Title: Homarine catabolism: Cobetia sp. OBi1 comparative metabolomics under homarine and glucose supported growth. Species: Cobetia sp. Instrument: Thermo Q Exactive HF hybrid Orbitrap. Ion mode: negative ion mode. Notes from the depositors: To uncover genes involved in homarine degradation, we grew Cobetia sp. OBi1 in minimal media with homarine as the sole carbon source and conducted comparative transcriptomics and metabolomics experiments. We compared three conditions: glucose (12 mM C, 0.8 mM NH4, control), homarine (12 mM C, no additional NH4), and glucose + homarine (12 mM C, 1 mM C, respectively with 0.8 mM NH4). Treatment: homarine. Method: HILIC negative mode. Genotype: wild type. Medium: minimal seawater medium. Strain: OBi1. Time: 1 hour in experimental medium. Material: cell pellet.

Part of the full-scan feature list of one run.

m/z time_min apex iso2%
107.024 1.40 1.3e5 -
138.066 1.40 1.2e5 -
297.153 1.40 1.2e5 -
173.082 1.40 1.2e5 -
175.062 1.40 1.1e5 -
134.071 1.40 1.1e5 -
65.997 1.40 1.1e5 -
93.008 1.40 1.1e5 -
162.066 1.40 1.1e5 -
116.024 1.40 1.0e5 -
108.019 1.40 1.0e5 -
123.066 1.40 1.0e5 -
172.062 1.40 1.0e5 -
146.071 1.40 9.7e4 -
162.078 1.40 9.6e4 -
69.008 1.40 9.5e4 -
144.056 1.40 9.3e4 -
89.013 1.40 8.3e4 -
161.082 1.40 7.7e4 -
160.051 1.40 6.9e4 -
190.073 1.40 6.8e4 -
174.078 1.40 6.3e4 -
148.062 1.40 6.3e4 -
191.093 1.40 5.6e4 -
183.067 1.40 5.5e4 -
685.482 1.40 5.4e4 -
133.040 1.40 5.2e4 -
94.040 1.40 5.0e4 -
146.035 1.40 5.0e4 -
187.073 1.40 5.0e4 -
173.046 1.40 4.7e4 -
158.046 1.40 4.5e4 -
142.040 1.40 4.4e4 -
693.478 1.40 4.4e4 -
203.093 1.40 4.4e4 -
119.024 1.40 4.4e4 -
123.019 1.40 4.2e4 -
80.024 1.40 3.8e4 -
239.105 1.40 3.2e4 -
176.057 1.40 3.1e4 -
